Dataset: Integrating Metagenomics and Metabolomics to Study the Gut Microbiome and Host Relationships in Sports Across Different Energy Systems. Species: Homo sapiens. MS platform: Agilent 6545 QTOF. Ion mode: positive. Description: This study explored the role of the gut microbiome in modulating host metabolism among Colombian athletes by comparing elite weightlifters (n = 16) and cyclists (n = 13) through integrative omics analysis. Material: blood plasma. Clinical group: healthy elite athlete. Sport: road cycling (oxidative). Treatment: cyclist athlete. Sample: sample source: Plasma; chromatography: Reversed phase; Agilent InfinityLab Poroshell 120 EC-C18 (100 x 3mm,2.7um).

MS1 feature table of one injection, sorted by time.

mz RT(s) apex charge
536.372 768 3.9e3 1
431.316 768 3.2e3 -
585.375 768 1.5e3 -
60.987 768 1.4e3 -
437.348 769 7.0e3 1
458.323 769 2.6e3 2
942.636 769 1.8e3 1
122.054 769 1.7e3 -
772.473 769 1.5e3 -
860.516 769 1.2e3 -
283.174 769 1.2e3 -
482.325 770 6.9e3 1
341.305 770 4.5e3 -
898.611 770 4.1e3 1
395.278 770 4.0e3 -
305.269 770 3.9e3 -
531.258 770 3.9e3 1
407.337 770 3.7e3 -
355.285 770 2.6e3 -
449.809 770 2.2e3 2
366.322 770 1.3e3 -
424.364 771 5.2e3 1
429.320 771 5.1e3 -
85.942 771 2.9e3 -
496.378 771 2.7e3 1
195.122 771 2.1e3 -
177.112 771 1.9e3 -
547.231 771 1.9e3 -
227.201 771 1.5e3 -
728.444 771 1.3e3 -
886.511 771 1.1e3 -
311.295 772 4.8e3 -
427.796 772 2.3e3 -
239.149 772 1.6e3 -
757.587 772 1.1e3 -
494.361 773 2.9e3 -
860.500 773 1.4e3 -
135.117 774 1.5e3 -
228.232 774 1.4e3 -
823.547 774 1.3e3 -
485.358 774 1.2e3 -
864.489 774 1.1e3 -
104.107 775 5.0e3 -
662.253 775 2.5e3 -
624.293 775 2.4e3 -
613.262 775 2.1e3 -
799.545 775 1.5e3 -
279.094 775 1.4e3 -
890.530 775 1.1e3 -
820.585 775 1.1e3 -
788.666 775 1.1e3 -
1047.737 776 7.0e3 1
125.000 776 6.9e3 -
646.279 776 5.6e3 1
506.361 776 3.8e3 -
626.296 776 3.3e3 -
623.292 776 2.9e3 -
487.280 776 2.4e3 -
259.170 776 2.0e3 -
619.296 776 1.9e3 -
869.371 776 1.4e3 -
123.117 776 1.2e3 -
881.500 776 1.2e3 -
155.070 776 1.1e3 -
662.322 776 1.1e3 -
167.994 777 1.7e3 -
772.619 777 1.6e3 -
230.248 777 1.4e3 -
158.154 777 1.4e3 -
794.567 777 1.2e3 -
608.324 777 1.1e3 -
468.390 778 5.7e3 1
473.346 778 2.8e3 1
395.241 778 2.7e3 -
268.301 778 1.9e3 -
591.259 778 1.5e3 -
368.427 778 1.5e3 -
575.284 779 4.8e3 1
451.364 779 2.1e3 -
705.479 779 1.5e3 -
921.453 779 1.2e3 -
334.312 779 1.2e3 -
927.493 779 1.2e3 -
111.117 779 1.2e3 -
121.072 780 1.3e3 -
661.454 781 1.5e3 -
98.972 781 1.3e3 -
502.331 781 1.1e3 -
930.495 781 1.1e3 -
71.941 782 2.4e3 -
163.112 782 2.0e3 -
416.365 782 1.3e3 -
301.141 782 1.3e3 -
512.417 783 6.2e3 1
232.170 783 3.3e3 -
819.611 783 1.4e3 -
566.454 783 1.0e3 -
619.311 784 3.9e3 -
617.426 784 2.5e3 1
517.371 784 2.0e3 -
885.502 784 1.5e3 -
920.453 784 1.3e3 -
115.964 784 1.3e3 -
133.101 784 1.2e3 -
406.330 785 1.5e3 -
298.380 785 1.1e3 -
573.400 786 2.9e3 -
133.086 786 2.5e3 -
96.938 786 1.5e3 -
71.086 786 1.2e3 -
69.070 786 1.2e3 -
860.511 786 1.2e3 -
727.575 786 1.2e3 -
619.492 787 5.9e3 1
302.020 787 3.1e3 -
121.101 787 1.6e3 -
781.619 787 1.5e3 -
57.070 787 1.5e3 -
485.380 787 1.4e3 -
932.505 787 1.4e3 -
249.185 787 1.4e3 -
908.505 787 1.3e3 -
263.238 787 1.2e3 -
505.351 787 1.2e3 -
135.080 787 1.2e3 -
339.271 787 1.2e3 -
310.312 787 1.2e3 -
769.628 787 1.2e3 -
209.153 787 1.1e3 -
750.543 787 1.1e3 -
556.443 788 6.7e3 1
504.307 788 4.1e3 1
339.346 788 3.6e3 -
904.478 788 3.5e3 1
529.376 788 3.3e3 -
464.315 788 2.5e3 -
882.494 788 2.4e3 1
473.364 788 2.3e3 -
93.956 788 2.1e3 -
221.191 788 2.1e3 -
95.086 788 1.9e3 -
247.207 788 1.7e3 -
191.143 788 1.5e3 -
820.611 788 1.4e3 -
222.113 788 1.4e3 -
862.508 788 1.4e3 -
369.352 788 1.3e3 -
636.399 788 1.2e3 -
834.653 788 1.1e3 -
336.326 788 1.1e3 -
360.290 789 3.7e3 -
338.362 789 1.9e3 -
165.091 789 1.7e3 -
323.277 789 1.5e3 -
95.049 789 1.5e3 -
140.068 789 1.4e3 -
485.349 790 4.5e3 1
880.479 790 3.1e3 1
291.232 790 2.7e3 -
346.009 790 1.7e3 -
679.508 790 1.6e3 -
359.208 790 1.3e3 -
106.086 790 1.2e3 -
886.496 790 1.1e3 -
121.064 791 4.1e3 -
397.295 791 2.7e3 -
601.473 791 1.9e3 -
315.181 791 1.8e3 -
442.325 791 1.7e3 -
271.154 791 1.5e3 -
227.128 791 1.4e3 -
647.282 792 3.5e3 -
441.321 792 3.4e3 -
414.322 792 2.6e3 -
691.275 792 1.5e3 -
520.338 792 1.1e3 -
487.280 793 6.9e3 1
1091.700 793 4.9e3 1
543.345 793 4.1e3 1
592.347 793 3.4e3 1
566.339 793 2.9e3 -
607.291 793 2.7e3 -
564.357 793 1.9e3 -
680.427 793 1.7e3 -
842.491 793 1.3e3 -
833.350 793 1.3e3 -
814.013 794 7.4e3 2
623.293 794 6.7e3 1
580.291 794 6.1e3 1
1075.198 794 5.8e3 1
550.829 794 5.7e3 2
812.514 794 5.7e3 -
619.295 794 5.2e3 1
125.000 794 5.0e3 -
869.374 794 4.9e3 1
797.037 794 4.3e3 2
608.324 794 3.8e3 -
808.033 794 3.8e3 1
314.030 794 3.4e3 -
606.288 794 3.4e3 -
